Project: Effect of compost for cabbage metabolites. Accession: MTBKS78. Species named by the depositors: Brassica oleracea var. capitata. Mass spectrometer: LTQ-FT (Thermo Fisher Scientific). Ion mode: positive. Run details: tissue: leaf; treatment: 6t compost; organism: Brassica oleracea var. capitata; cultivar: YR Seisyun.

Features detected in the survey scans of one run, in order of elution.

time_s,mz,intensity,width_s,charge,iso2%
1158,810.954,7.6e3,21,-,-
1160,387.128,2.9e4,8,-,-
1160,790.237,2.6e4,8,-,-
1160,469.339,7.7e3,20,-,-
1160,195.088,7.6e3,16,-,-
1162,773.250,4.5e4,8,-,-
1162,1003.475,2.8e4,12,2,-
1162,995.401,2.7e4,9,-,-
1162,470.356,2.6e4,173,-,-
1162,266.102,2.2e4,10,-,-
1162,278.053,1.8e4,8,-,-
1162,457.091,1.7e4,12,-,-
1162,225.072,1.0e4,10,-,-
1166,224.185,1.6e4,40,-,-
1166,374.144,1.5e4,9,-,-
1166,117.590,8.5e3,17,-,-
1168,376.042,3.7e4,69,-,-
1168,387.197,3.5e4,9,-,-
1168,387.191,3.1e4,9,-,-
1168,515.223,2.0e4,11,-,-
1172,469.353,4.7e4,52,-,-
1172,369.110,3.0e4,8,-,-
1172,381.035,2.5e4,46,-,-
1172,142.097,1.2e4,44,-,-
1172,189.015,1.1e4,102,-,-
1172,607.264,8.7e3,32,-,-
1176,369.111,3.8e4,6,-,-
1176,382.029,1.9e4,32,-,-
1178,612.289,8.6e3,20,-,-
1180,378.039,4.1e4,103,-,-
1180,541.281,1.8e4,15,-,-
1180,199.029,8.0e3,48,-,-
1180,188.021,7.3e3,25,-,-
1182,1104.704,1.0e4,37,-,-
1182,308.000,9.7e3,31,-,-
1182,143.118,7.6e3,29,-,-
1187,188.021,1.1e4,66,-,-
1187,195.088,8.4e3,11,-,-
1187,469.339,7.2e3,60,-,-
1189,294.264,1.5e4,29,-,-
1189,322.092,1.4e4,13,-,-
1189,405.201,9.6e3,58,-,-
1189,1148.760,8.5e3,20,-,-
1189,117.591,8.3e3,20,-,-
1191,188.019,1.8e4,167,-,-
1191,324.207,1.1e4,48,-,-
1193,556.105,3.3e4,9,-,-
1193,380.037,1.3e4,40,-,-
1195,198.185,1.2e4,16,-,-
1195,811.878,8.6e3,121,-,-
1195,405.209,8.3e3,29,-,-
1195,188.021,7.7e3,29,-,-
1197,249.206,2.1e4,40,-,-
1202,189.017,9.7e3,54,-,-
1202,308.000,8.7e3,9,-,-
1204,294.263,1.1e4,34,-,-
1204,143.118,8.2e3,70,-,-
1205,189.019,8.6e3,51,-,-
1205,1102.619,8.4e3,75,-,-
1207,726.359,1.2e4,52,-,-
1207,610.295,1.1e4,16,-,-
1211,339.107,2.6e4,9,-,-
1211,818.913,1.8e4,46,-,-
1211,607.264,7.7e3,11,-,-
1214,199.029,7.9e3,18,-,-
1218,380.041,9.8e3,60,-,-
1218,1141.656,9.3e3,31,-,-
1220,308.000,1.2e4,33,-,-
1220,223.527,9.3e3,27,-,-
1222,381.035,2.8e4,23,-,-
1222,834.908,1.0e4,56,-,-
1222,559.362,8.8e3,37,-,-
1222,324.207,8.6e3,27,-,-
1224,304.646,8.5e3,69,-,-
1227,531.170,2.5e4,7,-,-
1227,249.206,1.7e4,33,-,-
1227,188.021,8.3e3,41,-,-
1229,251.080,1.9e4,9,-,-
1229,612.290,8.0e3,29,-,-
1231,399.121,4.2e4,11,-,-
1231,496.105,3.8e4,10,-,-
1231,251.083,3.6e4,11,-,-
1231,513.132,2.1e4,8,-,-
1231,607.264,1.5e4,18,-,-
1231,198.185,1.2e4,11,-,-
1231,380.040,8.3e3,9,-,-
1231,1104.704,7.3e3,23,-,-
1232,224.185,1.7e4,29,-,-
1232,455.095,1.2e4,10,-,-
1232,142.097,1.1e4,42,-,-
1234,610.273,1.8e4,129,-,-
1236,1118.765,7.7e3,81,-,-
1238,551.351,2.3e4,29,2,-
1238,654.260,2.2e4,9,-,-
1238,382.029,1.8e4,43,-,-
1238,117.590,9.2e3,41,-,-
1241,294.264,1.2e4,41,-,-
1241,834.406,8.4e3,29,-,-
1243,142.097,1.2e4,21,-,-
1245,249.206,1.8e4,35,-,-
1247,308.000,9.9e3,19,-,-
1247,609.234,7.4e3,24,-,-
1249,198.185,1.2e4,14,-,-
1249,810.954,8.0e3,23,-,-
1251,309.997,1.5e4,28,-,-
1251,189.015,1.2e4,119,-,-
1252,266.228,8.7e3,201,-,-
1252,304.645,8.4e3,23,-,-
1255,224.185,1.8e4,32,-,-
1257,812.419,1.0e4,24,-,-
1257,405.209,9.7e3,99,-,-
1259,437.136,3.3e4,9,-,-
1259,308.111,1.4e4,14,-,-
1259,437.155,1.3e4,9,-,-
1261,308.113,4.8e4,9,-,-
1261,325.139,4.4e4,5,-,-
1261,437.144,4.0e4,14,-,-
1261,308.106,8.6e3,7,-,-
1264,839.215,1.8e4,9,-,-
1264,202.089,1.8e4,9,-,-
1264,541.280,1.6e4,24,-,-
1264,551.853,1.6e4,28,-,-
1264,195.088,8.2e3,22,-,-
1266,1110.365,3.1e4,9,-,-
1266,304.646,8.6e3,27,-,-
1269,1121.729,1.4e4,27,-,-
1269,391.284,1.1e4,32,-,-
1271,202.089,4.8e4,5,-,-
1271,613.210,8.2e3,11,-,-
1273,382.029,1.8e4,38,-,-
1273,834.407,1.3e4,16,-,-
1273,469.347,8.6e3,16,-,-
1273,626.278,8.2e3,12,-,-
1275,1119.649,1.6e4,84,-,-
1275,610.296,1.3e4,29,-,-
1277,381.035,2.7e4,14,-,-
1277,811.877,8.5e3,54,-,-
1281,811.901,1.5e4,25,-,-
1281,189.017,9.1e3,34,-,-
1281,1102.621,8.2e3,43,-,-
1284,382.029,1.6e4,15,-,-
1284,1104.703,1.1e4,23,-,-
1286,294.264,1.6e4,14,-,-
1286,249.206,1.5e4,44,-,-
1286,239.211,7.7e3,22,-,-
1287,224.185,1.5e4,11,-,-
1289,117.590,9.3e3,35,-,-
1289,188.021,8.1e3,29,-,-
1289,379.043,7.1e3,26,-,-
1291,188.020,1.2e4,15,-,-
1291,469.339,8.8e3,122,-,-
1293,212.118,2.1e4,11,-,-
1295,224.185,1.7e4,27,-,-
1295,391.284,8.9e3,16,-,-
1295,811.439,8.5e3,52,-,-
1298,198.185,1.3e4,49,-,-
1298,810.954,7.8e3,36,-,-
1298,611.214,7.4e3,31,-,-
1300,610.305,8.4e3,217,-,-
1306,142.097,1.2e4,47,-,-
1306,304.636,9.0e3,70,-,-
1308,381.035,2.6e4,32,-,-
1308,811.902,1.0e4,39,-,-
1310,1101.736,8.4e3,32,-,-
1310,223.524,8.0e3,40,-,-
1313,1146.752,2.9e4,170,-,-
1313,188.016,1.8e4,100,-,-
1315,382.029,1.9e4,13,-,-
1315,726.359,1.9e4,60,-,-
1315,304.646,8.8e3,35,-,-
1315,199.029,7.4e3,13,-,-
1318,381.035,2.3e4,10,-,-
1318,189.017,1.0e4,55,-,-
1322,1132.737,1.3e4,32,-,-
1322,609.234,7.9e3,80,-,-
1322,223.523,7.3e3,16,-,-
1324,249.206,1.6e4,26,-,-
1324,223.520,7.5e3,15,-,-
1327,381.035,2.5e4,9,-,-
1327,610.295,1.2e4,21,-,-
1327,142.097,1.1e4,35,-,-
1327,189.017,1.1e4,28,-,-
1327,405.459,8.5e3,54,-,-
1329,380.037,1.4e4,17,-,-
1329,834.909,9.1e3,15,-,-
1329,1123.595,8.5e3,33,-,-
1331,117.590,1.0e4,59,-,-
1331,811.878,7.6e3,30,-,-
1331,391.284,7.4e3,11,-,-
1333,1123.721,8.0e3,31,-,-
1335,188.017,1.8e4,22,-,-
1335,195.087,7.9e3,61,-,-
1337,811.439,8.6e3,57,-,-
1340,381.035,2.5e4,22,-,-
1340,611.263,8.2e3,37,-,-
1342,1147.756,2.0e4,103,-,-
1342,239.212,8.6e3,42,-,-
1344,324.207,8.4e3,33,-,-
1346,117.590,9.0e3,17,-,-
1346,559.864,7.1e3,51,-,-
1348,938.328,3.5e4,9,-,-
1348,470.356,2.6e4,62,-,-
1350,812.417,1.2e4,50,-,-
1350,189.019,9.6e3,30,-,-
1350,267.236,9.0e3,28,-,-
1350,405.201,7.4e3,58,-,-
1353,1104.705,1.2e4,34,-,-
1355,224.185,2.0e4,17,-,-
1355,1118.764,8.1e3,55,-,-
1357,612.289,9.9e3,39,-,-
1357,610.305,9.4e3,39,-,-
1359,727.362,9.0e3,15,-,-
1361,378.039,4.1e4,121,-,-
1361,811.401,2.3e4,50,-,-
1361,188.016,1.8e4,39,-,-
1363,382.029,2.1e4,58,-,-
1363,294.264,1.5e4,34,-,-
1363,189.018,1.2e4,26,-,-
1363,223.524,8.9e3,34,-,-
1365,613.210,8.0e3,9,-,-
1365,188.022,7.3e3,17,-,-
1368,772.265,3.7e4,8,-,-
1368,224.185,1.8e4,19,-,-
1370,810.937,1.4e4,89,-,-
1370,379.044,7.3e3,57,-,-
1373,307.100,1.8e4,6,-,-
1373,188.019,1.6e4,46,-,-
1373,1123.596,1.2e4,39,1,-
1374,351.154,1.4e4,7,-,-
1376,323.117,4.8e4,12,-,-
1376,394.113,3.9e4,7,-,-
1376,306.091,3.6e4,12,-,-
1376,611.187,2.9e4,7,-,-
1376,249.206,2.0e4,59,-,-
1376,309.997,1.3e4,63,-,-
1376,914.317,1.3e4,7,-,-
1376,914.349,1.0e4,9,-,-
1376,223.521,9.4e3,17,-,-
1376,811.876,7.1e3,31,-,-
1378,411.139,3.8e4,9,-,-
1378,470.356,2.2e4,25,-,-
1378,195.088,1.0e4,29,-,-
1378,818.396,9.8e3,17,-,-
1378,117.590,9.6e3,35,-,-
1380,308.000,1.4e4,24,-,-
1380,239.212,8.8e3,26,-,-
1380,811.440,7.6e3,12,-,-
1380,411.129,7.2e3,9,-,-
1382,541.281,1.7e4,69,-,-
1382,657.264,8.0e3,40,-,-
1384,320.112,1.9e4,12,-,-
1384,382.029,1.8e4,14,-,-
1384,355.150,1.7e4,11,-,-
1384,223.526,1.0e4,22,-,-
1384,810.453,1.0e4,134,-,-
1387,189.019,1.2e4,26,-,-
1387,117.590,9.0e3,39,-,-
1389,1495.778,1.5e4,393,-,-
1389,469.347,7.5e3,12,-,-
1390,378.017,7.7e3,27,-,-
1392,198.185,1.5e4,39,-,-
1394,224.185,2.0e4,22,-,-
1394,188.016,1.6e4,35,-,-
1394,726.359,1.4e4,21,-,-
1394,551.852,1.1e4,14,-,-
1394,810.954,7.1e3,61,-,-
1396,772.284,3.6e4,10,1,-
1396,1188.032,2.7e4,8,-,-
1396,381.035,2.4e4,10,-,-
1398,265.586,3.7e4,8,-,-
1398,532.166,3.3e4,8,-,-
1398,265.580,2.9e4,10,-,-
1398,391.044,2.8e4,7,-,-
1398,265.582,1.9e4,8,-,-
1398,386.123,1.9e4,8,-,-
1398,265.590,1.4e4,10,-,-
1407,811.901,1.0e4,44,-,-
1409,1104.703,1.1e4,27,-,-
1409,304.646,8.9e3,31,-,-
1411,551.852,1.3e4,17,-,-
1411,405.447,1.1e4,89,-,-
1411,834.409,1.0e4,11,-,-
1411,143.118,8.4e3,34,-,-
1414,381.035,2.6e4,17,-,-
1416,382.029,2.0e4,42,-,-
1416,531.180,1.8e4,11,-,-
1416,379.034,1.2e4,13,-,-
1416,612.288,1.1e4,34,-,-
1416,1102.622,8.0e3,105,-,-
1418,309.997,1.2e4,24,-,-
1420,266.232,4.8e4,88,-,-
1420,501.168,1.3e4,13,-,-
1420,742.272,1.1e4,10,-,-
1420,610.305,9.6e3,87,-,-
1422,188.016,2.0e4,30,-,-
1422,540.593,8.0e3,30,-,-
1424,378.039,4.4e4,107,-,-
1424,819.414,9.1e3,13,-,-
1427,188.019,1.8e4,30,-,-
1427,727.363,1.0e4,28,-,-
1429,304.634,1.7e4,134,-,-
1429,811.901,1.5e4,15,-,-
1429,1118.765,9.7e3,134,-,-
1431,224.185,2.0e4,33,-,-
1431,117.590,1.2e4,37,-,-
1431,199.029,8.8e3,49,-,-
1433,381.035,2.8e4,20,-,-
1433,188.020,1.5e4,26,-,-
1433,223.523,1.0e4,13,-,-
1433,142.097,9.6e3,13,-,-
1433,1123.595,8.3e3,94,-,-
1435,470.356,2.9e4,331,-,-
1435,1146.752,2.6e4,105,-,-
1435,551.852,1.6e4,38,-,-
1435,380.038,1.4e4,16,-,-
1437,811.878,8.9e3,84,-,-
1437,195.087,8.6e3,79,-,-
1437,188.021,8.6e3,20,-,-
1440,405.201,1.1e4,26,-,-
1444,531.152,1.2e4,8,-,-
1446,772.227,2.1e4,8,-,-
1446,469.347,8.3e3,20,-,-
1448,142.097,1.1e4,13,-,-
1448,117.589,1.1e4,54,-,-
1448,1119.766,7.2e3,38,-,-
1450,610.273,2.2e4,173,-,-
1450,541.281,1.8e4,33,-,-
1450,207.159,7.0e3,16,-,-
1453,224.185,1.8e4,23,-,-
1455,474.233,2.9e4,11,-,-
1455,1148.760,9.5e3,19,-,-
1457,903.292,3.7e4,8,1,-
1457,1144.384,2.9e4,11,-,-
1459,551.351,2.1e4,72,-,-
1461,377.032,1.5e4,316,-,-
1461,309.997,1.4e4,66,-,-
1463,249.206,1.5e4,27,-,-
1463,834.407,1.1e4,21,-,-
1463,611.263,7.4e3,57,-,-
1468,495.113,2.1e4,42,-,-
1468,308.000,1.5e4,47,-,-
1468,143.118,1.1e4,43,-,-
1470,501.093,4.5e4,8,-,-
1470,142.097,1.1e4,24,-,-
1473,189.018,1.1e4,83,-,-
1473,811.901,1.1e4,44,-,-
1473,391.284,9.1e3,68,-,-
1475,188.016,1.9e4,112,-,-
1475,224.185,1.7e4,15,-,-
1475,812.417,1.2e4,109,-,-
1477,294.264,1.1e4,36,-,-
1477,266.235,7.5e3,13,-,-
1480,810.452,8.6e3,42,-,-
1482,381.035,2.4e4,31,-,-
1482,541.280,1.7e4,31,-,-
1484,818.412,2.5e4,53,-,-
1486,1147.755,1.9e4,22,-,-
1488,224.185,1.7e4,13,-,-
1488,324.207,7.5e3,48,-,-
1490,249.206,1.3e4,15,-,-
1490,391.284,9.4e3,49,-,-
1495,198.185,1.4e4,30,-,-
1497,382.029,2.4e4,43,-,-
1499,405.208,9.8e3,95,-,-
1501,249.206,1.7e4,22,-,-
1503,612.207,2.5e4,31,-,-
1503,381.035,2.3e4,15,-,-
1503,377.033,1.2e4,19,-,-
1506,382.029,2.0e4,22,-,-
1506,810.954,9.4e3,24,-,-
1506,811.440,8.6e3,15,-,-
1506,540.592,8.0e3,58,3,-
1508,625.275,2.3e4,107,-,-
1508,1104.704,1.1e4,15,-,-
1512,266.232,4.6e4,27,-,-
1512,978.296,3.4e4,8,-,-
1512,368.605,3.1e4,11,-,-
1512,368.615,2.6e4,11,-,-
1512,368.609,2.3e4,8,-,-
1512,978.380,1.2e4,9,-,-
1516,249.206,1.5e4,22,-,-
1521,541.280,1.6e4,37,-,-
1521,198.185,1.0e4,45,-,-
1523,493.116,2.0e4,47,-,-
1523,188.021,8.6e3,18,-,-
1525,610.296,1.3e4,24,-,-
1525,635.270,1.2e4,8,-,-
1527,382.029,2.1e4,18,-,-
1527,189.019,1.2e4,10,-,-
1527,199.029,1.0e4,24,-,-
1529,143.118,8.5e3,13,-,-
1534,707.186,2.8e4,12,-,-
1534,948.256,2.1e4,7,-,-
1534,380.036,1.4e4,11,-,-
1534,540.605,1.1e4,40,-,-
1536,738.231,4.7e4,18,1,-
1536,377.047,8.3e3,51,-,-
1536,843.455,7.5e3,61,-,-
1539,495.114,2.0e4,51,-,-
1539,249.206,1.6e4,11,-,-
